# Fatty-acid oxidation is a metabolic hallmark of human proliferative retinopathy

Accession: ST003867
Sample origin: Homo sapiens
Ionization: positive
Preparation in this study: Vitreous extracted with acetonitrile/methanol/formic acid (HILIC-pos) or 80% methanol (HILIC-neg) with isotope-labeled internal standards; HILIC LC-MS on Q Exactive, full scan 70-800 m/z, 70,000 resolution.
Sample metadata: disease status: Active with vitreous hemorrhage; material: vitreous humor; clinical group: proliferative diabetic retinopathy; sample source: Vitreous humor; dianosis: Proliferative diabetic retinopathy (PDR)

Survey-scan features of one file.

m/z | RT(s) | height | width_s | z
167.055 | 102 | 1.4e5 | 4 | -
385.235 | 102 | 1.4e5 | 4 | -
474.379 | 102 | 1.4e5 | 6 | -
523.472 | 102 | 1.2e5 | 8 | -
349.237 | 102 | 1.1e5 | 4 | -
425.378 | 102 | 1.1e5 | 5 | -
299.079 | 102 | 1.1e5 | 3 | -
473.282 | 102 | 1.3e6 | 3 | 1
420.332 | 102 | 1.1e6 | 5 | 1
403.233 | 102 | 6.1e5 | 4 | 1
313.274 | 102 | 4.5e5 | 6 | 1
329.160 | 102 | 3.4e5 | 5 | -
70.810 | 102 | 2.7e5 | 2 | -
403.305 | 102 | 2.1e5 | 4 | -
395.388 | 102 | 2.0e5 | 5 | -
538.520 | 102 | 1.8e5 | 4 | -
437.435 | 102 | 1.2e5 | 5 | -
481.425 | 102 | 1.2e5 | 4 | -
459.266 | 102 | 1.1e5 | 3 | -
429.373 | 102 | 1.1e5 | 4 | -
123.080 | 103 | 6.1e5 | 3 | -
788.287 | 103 | 4.3e5 | 4 | 1
462.210 | 103 | 3.3e5 | 4 | -
423.383 | 103 | 1.6e5 | 5 | -
584.263 | 103 | 1.6e5 | 4 | -
281.164 | 103 | 1.4e5 | 3 | -
389.269 | 103 | 1.4e5 | 4 | -
577.483 | 103 | 1.3e5 | 3 | -
279.150 | 103 | 1.1e5 | 3 | -
353.341 | 103 | 2.9e5 | 5 | -
361.222 | 103 | 2.6e5 | 5 | -
407.316 | 103 | 1.8e5 | 5 | -
439.378 | 103 | 1.8e5 | 6 | -
467.373 | 103 | 1.6e5 | 6 | -
584.253 | 103 | 1.3e5 | 4 | -
259.154 | 103 | 1.2e5 | 4 | -
469.389 | 103 | 1.1e5 | 3 | -
251.047 | 104 | 1.4e6 | 4 | 1
121.028 | 104 | 2.6e5 | 4 | -
379.321 | 104 | 1.7e5 | 7 | -
585.271 | 104 | 1.7e5 | 4 | -
317.115 | 104 | 1.7e5 | 4 | -
143.070 | 104 | 1.6e5 | 5 | -
407.352 | 104 | 1.5e5 | 7 | -
273.206 | 104 | 1.4e5 | 4 | -
185.081 | 104 | 1.4e5 | 7 | -
492.426 | 104 | 1.3e5 | 3 | -
409.368 | 104 | 1.3e5 | 6 | -
451.379 | 104 | 1.2e5 | 3 | -
267.268 | 104 | 1.2e5 | 7 | -
383.331 | 104 | 1.2e5 | 7 | -
618.422 | 104 | 1.0e5 | 2 | -
395.207 | 104 | 1.7e6 | 6 | 1
223.096 | 104 | 1.5e6 | 4 | 1
190.050 | 104 | 1.3e6 | 4 | 1
556.275 | 104 | 1.0e6 | 4 | 1
171.138 | 104 | 1.0e6 | 6 | 1
299.258 | 104 | 1.0e6 | 5 | 1
489.212 | 104 | 8.3e5 | 4 | 1
297.279 | 104 | 8.3e5 | 5 | 1
287.222 | 104 | 7.6e5 | 4 | 1
668.255 | 104 | 5.6e5 | 4 | 1
304.248 | 104 | 5.6e5 | 5 | -
225.112 | 104 | 5.5e5 | 8 | -
301.141 | 104 | 4.9e5 | 4 | -
313.143 | 104 | 3.8e5 | 4 | -
289.237 | 104 | 3.4e5 | 4 | -
475.297 | 104 | 3.3e5 | 3 | 1
293.175 | 104 | 3.1e5 | 9 | -
546.234 | 104 | 2.9e5 | 4 | -
381.336 | 104 | 2.8e5 | 6 | -
512.286 | 104 | 2.2e5 | 5 | -
309.279 | 104 | 2.0e5 | 9 | -
321.242 | 104 | 2.0e5 | 10 | -
337.144 | 104 | 1.9e5 | 4 | -
285.242 | 104 | 1.8e5 | 5 | -
325.310 | 104 | 1.8e5 | 5 | -
369.125 | 104 | 1.7e5 | 3 | -
299.139 | 104 | 1.4e5 | 3 | -
323.294 | 104 | 1.3e5 | 7 | -
393.336 | 104 | 1.1e5 | 5 | -
399.326 | 104 | 1.1e5 | 10 | -
345.257 | 104 | 1.1e5 | 3 | -
149.230 | 104 | 1.0e5 | 3 | -
123.080 | 105 | 9.3e5 | 3 | -
281.248 | 105 | 8.9e5 | 5 | 1
467.228 | 105 | 8.2e5 | 4 | 1
311.294 | 105 | 7.0e5 | 5 | 1
414.228 | 105 | 4.7e5 | 5 | -
294.206 | 105 | 4.5e5 | 4 | -
221.117 | 105 | 4.1e5 | 4 | -
85.076 | 105 | 3.4e5 | 5 | -
263.237 | 105 | 2.8e5 | 8 | -
265.253 | 105 | 2.4e5 | 7 | -
505.184 | 105 | 2.1e5 | 6 | -
596.234 | 105 | 2.0e5 | 4 | -
511.194 | 105 | 1.8e5 | 3 | -
365.136 | 105 | 1.8e5 | 3 | -
321.279 | 105 | 1.7e5 | 8 | -
236.114 | 105 | 1.6e5 | 4 | -
